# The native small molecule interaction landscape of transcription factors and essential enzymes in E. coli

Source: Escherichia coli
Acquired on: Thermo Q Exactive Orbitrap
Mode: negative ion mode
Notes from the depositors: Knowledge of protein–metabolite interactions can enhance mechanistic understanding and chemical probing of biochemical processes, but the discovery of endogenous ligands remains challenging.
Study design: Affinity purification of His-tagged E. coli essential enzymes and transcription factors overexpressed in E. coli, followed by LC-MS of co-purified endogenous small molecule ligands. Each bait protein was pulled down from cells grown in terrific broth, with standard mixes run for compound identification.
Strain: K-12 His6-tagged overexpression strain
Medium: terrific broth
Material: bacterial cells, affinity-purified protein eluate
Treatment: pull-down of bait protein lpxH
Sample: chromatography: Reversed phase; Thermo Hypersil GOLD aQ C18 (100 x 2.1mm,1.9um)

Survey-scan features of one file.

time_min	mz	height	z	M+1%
6.40	114.933	2.5e5	-	-
6.44	130.050	2.9e5	-	-
6.46	116.927	9.9e6	-	-
6.46	194.905	5.2e6	-	-
6.46	117.927	1.2e6	1	8
6.46	237.871	6.5e5	-	-
6.46	242.872	4.2e5	-	-
6.46	192.910	2.7e5	-	-
6.46	273.883	1.9e5	-	-
6.48	293.176	8.6e5	1	19
6.51	171.138	7.4e5	1	13
6.51	309.170	1.5e5	1	18
6.57	262.976	1.4e5	-	-
6.59	240.870	1.1e6	-	-
6.59	238.869	7.1e5	-	-
6.59	234.872	5.9e5	-	-
6.59	239.871	4.0e5	-	-
6.59	236.870	3.9e5	-	-
6.61	221.121	4.1e5	-	-
6.65	355.204	1.5e5	-	-
6.69	185.154	2.3e5	-	-
6.69	316.191	2.0e5	1	29
6.71	313.238	2.0e5	-	-
6.78	221.121	2.0e6	1	10
6.84	447.134	1.5e5	-	-
6.86	199.169	2.0e6	1	13
6.86	193.071	1.0e6	1	5
6.88	318.207	3.3e6	1	21
6.88	165.040	1.2e6	1	5
6.88	418.132	2.4e5	-	-
6.88	166.039	1.2e5	-	-
6.90	279.918	4.3e5	-	-
6.90	270.207	2.1e5	-	-
6.92	156.894	5.4e5	-	-
6.92	475.246	1.6e5	1	25
6.92	277.144	1.4e5	-	-
6.92	444.972	1.3e5	-	-
6.94	164.894	3.7e5	-	-
6.94	412.966	1.7e5	-	-
6.96	159.893	5.8e5	-	-
6.98	213.185	4.8e5	1	13
7.00	299.259	1.9e5	-	-
7.02	121.065	4.9e5	1	9
7.02	355.285	1.3e5	-	-
7.04	494.969	1.3e5	-	-
7.06	118.926	3.3e5	-	-
7.09	134.893	2.2e6	-	-
7.09	136.890	7.1e5	-	-
7.09	123.901	4.5e5	-	-
7.09	161.893	4.0e5	-	-
7.09	158.892	3.4e5	-	-
7.09	135.893	2.7e5	-	-
7.09	161.912	2.6e5	-	-
7.09	125.899	1.4e5	-	-
7.09	339.290	1.3e5	-	-
7.15	227.201	9.5e6	1	15
7.15	162.892	9.0e5	-	-
7.17	160.892	6.6e5	-	-
7.17	341.280	1.8e5	-	-
7.19	184.983	1.0e6	-	-
7.19	346.238	4.1e5	-	-
7.21	226.181	3.7e5	-	-
7.23	361.205	3.4e5	-	-
7.23	120.995	1.9e5	-	-
7.23	365.233	1.5e5	-	-
7.25	297.152	3.4e6	1	17
7.25	253.217	2.6e5	1	17
7.25	445.258	1.5e5	-	-
7.25	657.209	1.3e5	-	-
7.27	265.147	1.3e8	1	13
7.27	239.059	5.5e6	1	4
7.27	223.028	3.2e6	1	3
7.27	648.418	2.5e6	1	37
7.27	365.072	1.9e6	1	19
7.27	240.058	5.8e5	-	-
7.27	224.027	4.3e5	-	-
7.27	408.205	3.2e5	-	-
7.27	594.962	2.8e5	-	-
7.27	671.440	2.8e5	1	46
7.27	553.284	2.7e5	-	-
7.27	439.112	2.7e5	1	19
7.27	466.247	1.8e5	-	-
7.27	452.232	1.6e5	-	-
7.27	305.140	1.5e5	-	-
7.27	673.419	1.5e5	1	41
7.29	241.217	3.2e6	1	16
7.29	212.074	3.8e5	-	-
7.29	409.259	2.4e5	1	25
7.29	165.073	2.1e5	-	-
7.33	265.108	1.2e6	1	15
7.33	145.049	4.8e5	-	-
7.33	272.883	3.6e5	-	-
7.33	385.165	3.6e5	1	26
7.33	180.841	2.7e5	-	-
7.33	178.843	2.4e5	-	-
7.33	119.049	2.1e5	-	-
7.33	453.285	1.5e5	-	-
7.33	397.332	1.4e5	-	-
7.35	321.174	1.5e6	1	16
7.35	431.170	2.7e5	-	-
7.37	696.409	7.3e5	1	36
7.37	271.227	2.0e5	-	-
7.37	279.232	1.9e5	-	-
7.37	497.311	1.8e5	-	-
7.37	708.409	1.6e5	-	-
7.39	311.168	5.2e6	1	18
7.39	541.337	1.6e5	-	-
7.41	267.232	2.3e5	-	-
7.41	279.163	2.2e5	-	-
7.43	309.174	5.8e5	-	-
7.43	381.337	2.0e5	-	-
7.43	301.005	1.5e5	-	-
7.45	255.232	9.2e7	1	18
7.45	345.210	5.6e5	-	-
7.45	105.000	3.6e5	-	-
7.45	228.965	3.0e5	-	-
7.45	125.899	1.3e5	-	-
7.47	710.425	9.3e6	1	38
7.47	526.241	9.5e5	1	25
7.47	183.174	8.9e5	-	-
7.47	342.059	3.3e5	-	-
7.47	221.103	2.7e5	-	-
7.49	299.026	1.5e5	-	-
7.51	353.200	3.8e5	-	-
7.51	125.899	1.8e5	-	-
7.53	374.244	4.1e5	-	-
7.53	731.477	1.4e5	-	-
7.54	281.248	4.5e6	1	20
7.54	196.983	1.8e6	-	-
7.54	218.985	6.7e5	-	-
7.54	156.012	3.6e5	-	-
7.54	385.177	3.0e5	-	-
7.54	356.000	2.9e5	-	-
7.54	402.006	1.9e5	-	-
7.56	325.184	2.7e7	1	19
7.56	293.179	2.3e6	1	14
7.56	425.109	3.7e5	1	26
7.56	183.010	2.2e5	-	-
7.56	148.076	1.7e5	-	-
7.56	397.225	1.7e5	-	-
7.56	768.491	1.6e5	-	-
7.58	269.248	2.5e6	1	19
7.58	788.975	4.2e5	-	-
7.60	163.060	5.8e5	-	-
7.60	299.259	2.6e5	-	-
7.60	279.123	2.4e5	-	-
7.62	485.278	5.6e5	-	-
7.62	452.278	2.5e5	-	-
7.62	193.071	2.3e5	-	-
7.64	529.305	4.8e5	1	30
7.64	359.262	1.3e5	-	-
7.64	390.257	1.3e5	-	-
7.66	339.199	7.0e6	1	20
7.66	573.331	4.0e5	-	-
7.66	439.379	1.4e5	-	-
7.69	135.044	2.3e6	1	8
7.69	347.243	7.1e5	-	-
7.73	307.195	1.5e5	-	-
7.75	337.205	3.7e6	1	17
7.75	389.254	5.1e5	-	-
7.75	295.264	3.6e5	-	-
7.77	267.091	3.4e6	-	-
7.77	251.059	9.5e5	-	-
7.77	413.196	4.8e5	1	29
7.77	268.090	4.4e5	-	-
7.77	269.087	3.7e5	-	-
7.77	160.060	1.4e5	-	-
7.77	125.899	1.2e5	-	-
7.82	283.264	7.7e7	1	19
7.82	473.282	4.7e5	-	-
7.82	423.384	2.4e5	1	31
7.84	381.231	2.4e6	1	21
7.84	417.249	1.7e5	1	25
7.86	321.210	8.7e5	-	-
7.88	165.040	1.2e6	-	-
7.88	425.257	1.1e6	-	-
7.88	239.059	6.8e5	-	-
7.88	166.039	1.4e5	-	-
7.90	313.078	1.2e6	-	-
7.90	314.077	2.3e5	-	-
7.90	297.047	2.3e5	-	-
7.90	315.075	1.6e5	-	-
7.92	469.283	6.2e5	1	23
7.94	513.309	3.0e5	-	-
7.96	564.344	2.1e5	-	-
7.96	163.112	1.2e5	-	-
8.03	297.279	1.6e5	-	-
8.13	409.262	1.7e5	-	-
8.23	311.295	9.9e5	1	22
8.23	295.122	5.3e5	-	-
8.24	375.275	4.2e5	-	-
8.24	465.430	3.3e5	1	29
8.24	207.138	1.5e5	-	-
8.28	341.109	2.7e5	-	-
8.32	149.008	6.6e5	-	-
8.32	364.270	3.4e5	-	-
8.32	389.218	1.7e5	-	-
8.32	601.395	1.5e5	-	-
8.34	193.071	3.7e6	1	6
8.34	267.091	3.2e6	-	-
